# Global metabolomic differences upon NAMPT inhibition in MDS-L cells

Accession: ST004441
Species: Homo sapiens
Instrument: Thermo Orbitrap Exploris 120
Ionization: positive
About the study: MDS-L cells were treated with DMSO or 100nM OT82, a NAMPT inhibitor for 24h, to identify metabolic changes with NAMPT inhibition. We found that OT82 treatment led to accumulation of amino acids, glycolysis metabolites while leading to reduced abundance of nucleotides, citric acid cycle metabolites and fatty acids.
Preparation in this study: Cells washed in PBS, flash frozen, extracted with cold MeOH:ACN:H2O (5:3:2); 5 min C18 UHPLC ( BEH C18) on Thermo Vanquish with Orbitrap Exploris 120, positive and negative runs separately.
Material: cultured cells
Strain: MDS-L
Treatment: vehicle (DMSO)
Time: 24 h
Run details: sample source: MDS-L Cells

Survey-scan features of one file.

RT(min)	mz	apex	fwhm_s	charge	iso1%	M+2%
1.53	158.961	3.9e6	42	1	3	1
1.53	171.993	6.4e5	42	1	4	-
1.57	145.050	5.7e5	63	1	7	-
1.62	119.086	5.0e5	65	-	-	-
1.71	186.956	1.4e6	38	1	5	-
1.71	176.972	8.2e5	41	1	4	-
1.72	220.118	7.0e5	2	1	10	-
1.73	199.988	5.2e5	28	-	-	-
1.75	709.935	1.3e6	1	-	-	-
1.75	710.078	1.2e6	1	-	-	-
1.75	709.792	1.0e6	1	-	-	-
1.75	712.220	9.2e5	1	-	-	-
1.75	828.090	8.6e5	1	-	-	-
1.75	712.363	8.3e5	1	-	-	-
1.75	710.222	8.0e5	1	-	-	-
1.75	827.923	7.3e5	1	3	126	-
1.75	712.506	6.5e5	1	-	-	-
1.75	712.077	6.3e5	1	-	-	-
1.75	828.424	6.2e5	1	-	-	-
1.75	830.756	5.6e5	1	3	92	-
1.75	298.097	5.6e5	1	-	-	-
1.76	239.149	6.1e5	1	-	-	-
1.76	261.131	5.1e5	1	-	-	-
1.77	205.097	3.4e6	1	1	13	-
1.77	188.071	2.9e6	1	1	11	-
1.78	130.159	6.5e5	3	1	10	-
1.79	227.175	2.4e6	1	1	13	-
1.79	249.157	1.4e6	1	1	10	-
1.79	344.228	6.2e5	1	1	16	-
1.79	388.254	8.8e5	1	1	15	-
1.79	714.560	7.7e5	1	3	89	-
1.79	857.371	6.3e5	2	-	-	-
1.79	659.748	6.1e5	2	-	-	-
1.79	714.476	5.0e5	1	3	146	-
1.80	779.519	1.4e6	1	-	-	-
1.80	714.727	1.1e6	1	-	-	-
1.80	779.611	1.0e6	1	-	-	-
1.80	779.429	9.6e5	1	-	-	-
1.80	779.701	9.2e5	1	-	-	-
1.80	432.280	8.4e5	1	-	-	-
1.80	714.644	8.1e5	1	-	-	-
1.80	779.793	8.1e5	1	-	-	-
1.80	857.471	7.6e5	1	-	-	-
1.80	779.337	6.4e5	1	-	-	-
1.80	857.270	5.9e5	1	-	-	-
1.80	659.671	5.8e5	1	-	-	-
1.80	857.572	5.8e5	1	-	-	-
1.80	779.884	5.3e5	1	-	-	-
1.81	288.068	5.4e5	1	-	-	-
1.81	241.204	4.0e6	1	2	30	-
1.81	757.304	5.4e5	2	-	-	-
1.81	757.403	5.0e5	2	-	-	-
1.82	658.743	6.1e5	1	-	-	-
1.82	475.326	1.9e6	2	1	21	-
1.82	453.344	1.9e6	2	1	21	-
1.82	340.259	1.8e6	2	1	15	-
1.82	362.242	1.6e6	2	-	-	-
1.82	283.717	1.1e6	1	-	-	-
1.82	227.175	6.8e5	1	-	-	-
1.83	158.961	1.0e6	3	-	-	-
1.83	588.410	7.4e5	2	-	-	-
1.83	830.281	6.7e5	2	-	-	-
1.83	566.428	6.6e5	1	-	-	-
1.83	215.125	5.0e5	1	-	-	-
1.83	114.092	4.9e5	2	-	-	-
1.83	89.507	5.8e6	17	-	-	-
1.84	180.066	1.6e6	2	-	-	-
1.84	110.522	6.1e5	2	-	-	-
1.84	171.099	1.1e6	2	-	-	-
1.84	99.014	6.2e5	1	-	-	-
1.85	342.264	3.7e6	1	1	20	-
1.85	141.959	9.2e5	21	-	-	-
1.85	102.034	8.3e5	5	-	-	-
1.85	110.522	7.0e5	1	-	-	-
1.85	255.120	5.4e5	2	-	-	-
1.86	115.964	8.1e5	11	-	-	-
1.87	403.233	3.0e6	17	1	22	3
1.88	353.117	3.5e6	2	1	18	4
1.88	273.167	6.0e5	2	-	-	-
1.89	113.964	2.2e6	13	-	-	-
1.90	115.075	2.9e6	3	1	6	-
1.90	246.243	1.7e6	1	1	14	-
1.90	269.136	5.4e5	2	1	20	-
1.90	114.073	5.2e5	9	-	-	-
1.90	202.217	7.0e5	1	-	-	-
1.91	154.990	2.5e6	20	1	5	-
1.91	339.141	1.3e6	3	1	16	-
1.91	110.522	1.1e6	18	-	-	-
1.92	109.522	5.6e5	11	-	-	-
1.93	111.522	1.2e6	13	-	-	-
1.93	156.991	8.3e5	11	-	-	-
1.93	111.519	6.3e5	11	-	-	-
1.93	111.020	1.3e7	13	-	-	-
1.93	110.020	1.2e7	22	-	-	-
1.93	112.018	5.3e6	13	-	-	-
1.93	185.115	2.1e6	2	1	11	-
1.93	163.133	5.6e5	2	-	-	-
1.93	118.528	5.1e5	17	-	-	-
1.93	109.101	4.1e6	2	1	10	-
1.94	127.112	1.8e6	2	1	8	-
1.94	184.986	1.1e6	13	-	-	-
1.94	145.122	5.5e5	2	-	-	-
1.94	425.215	9.7e5	21	-	-	-
1.95	109.023	7.8e5	16	-	-	-
1.95	113.017	7.6e5	12	-	-	-
1.95	112.520	5.0e5	11	-	-	-
1.95	90.507	1.4e6	16	-	-	-
1.95	131.534	1.2e6	12	-	-	-
1.96	139.988	6.9e5	12	-	-	-
1.96	223.988	6.3e5	19	-	-	-
1.97	274.274	6.8e6	1	1	16	-
1.97	183.078	1.3e6	2	1	5	-
1.97	230.248	2.7e6	2	1	15	-
1.97	290.269	1.3e6	2	1	19	-
1.97	236.043	5.8e5	2	2	23	-
1.98	335.106	4.4e6	2	1	19	4
1.98	160.043	2.9e6	2	1	5	5
1.98	176.071	2.0e6	2	1	9	-
1.98	357.088	1.6e6	2	1	21	5
1.98	215.530	6.1e5	2	-	-	-
1.98	288.253	9.8e5	2	1	17	-
1.98	186.222	8.9e5	2	1	15	-
1.98	207.018	5.0e5	11	-	-	-
1.98	226.180	2.2e6	2	1	14	-
1.98	244.191	1.8e6	2	1	14	-
1.98	367.173	1.4e6	2	1	18	-
1.98	266.173	1.1e6	2	1	15	-
1.98	272.258	8.0e5	2	1	18	-
1.99	427.267	2.1e6	2	1	22	3
2.00	703.575	2.2e6	12	-	-	-
2.00	288.290	5.7e5	2	1	17	-
2.02	279.039	9.7e5	2	1	13	-
2.02	704.579	8.9e5	13	1	23	-
2.02	343.788	5.2e5	12	2	23	-
2.03	733.558	6.0e5	13	-	-	-
2.03	99.081	5.8e5	3	-	-	-
2.04	302.305	6.5e5	2	1	18	-
2.04	295.227	5.6e5	2	1	23	-
2.05	732.555	1.4e6	12	-	-	-
2.05	331.248	1.3e6	2	1	20	-
2.05	353.230	1.2e6	2	1	21	-
2.05	365.278	9.0e5	2	1	18	-
2.05	343.295	8.0e5	2	1	24	-
2.05	299.110	5.2e5	2	1	12	-
2.05	427.267	1.3e6	2	1	21	-
2.07	300.290	5.3e5	2	1	17	-
2.08	261.110	5.4e5	2	1	16	-
2.08	372.311	5.2e5	2	1	19	-
2.09	250.178	4.2e6	2	1	13	-
2.09	228.196	3.7e6	2	1	13	-
2.09	213.146	2.7e6	2	1	11	-
2.09	343.286	1.1e6	12	-	-	-
2.10	304.300	3.3e8	2	1	23	2
2.10	91.054	1.4e6	1	1	6	-
2.11	163.112	1.7e6	1	1	10	-
2.11	758.570	8.2e5	13	1	48	-
2.11	479.225	6.5e5	2	1	18	-
2.11	83.061	5.8e5	1	-	-	-
2.11	124.087	4.9e5	1	-	-	-
2.11	300.326	1.4e6	2	1	18	-
2.12	353.230	1.3e6	2	1	19	-
2.12	331.248	8.1e5	2	1	17	-
2.13	226.951	1.2e6	6	1	4	-
2.13	330.316	7.8e5	2	1	25	-
2.14	423.235	1.2e6	2	1	25	3
2.14	80.050	1.1e6	7	-	-	-
2.14	279.157	5.9e5	2	1	13	-
2.15	330.337	8.3e5	2	1	20	-
2.15	409.175	1.5e6	1	1	20	-
2.16	158.154	3.3e6	2	1	9	-
2.16	387.193	9.3e5	1	1	21	-
2.16	109.023	5.3e5	6	-	-	-
2.16	460.270	4.4e7	2	1	29	5
2.16	453.168	2.8e6	2	1	25	8
2.16	446.254	6.1e5	2	1	26	-
2.17	415.212	6.0e7	2	1	27	4
2.17	432.238	4.5e7	2	1	26	4
2.17	437.194	4.0e7	2	1	28	4
2.17	851.398	9.4e6	2	1	55	16
2.17	846.443	6.9e6	1	1	53	15
2.17	458.254	2.1e6	2	1	30	-
2.17	281.138	1.5e6	2	1	16	-
2.17	442.171	1.1e6	1	2	50	-
2.17	505.181	1.0e6	2	1	32	-
2.17	531.274	9.1e5	1	1	36	-
2.17	119.084	6.6e5	2	1	11	-
2.17	397.201	6.6e5	2	1	29	-
2.17	276.096	6.5e5	2	2	39	-
2.17	295.118	6.2e5	2	1	22	-
2.17	488.301	6.2e5	2	1	33	-
2.17	515.136	5.0e5	2	1	31	-
2.17	255.582	2.1e6	2	2	28	-
2.17	235.069	1.2e6	3	2	27	-
2.17	74.096	1.2e6	6	1	4	-
2.17	867.372	9.2e5	2	1	55	20
2.18	81.045	1.6e6	8	1	3	-
2.19	124.087	1.2e6	2	-	-	-
2.19	332.331	7.8e8	3	1	25	3
2.19	746.536	3.3e6	1	1	52	15
2.19	400.342	9.5e5	2	1	22	-
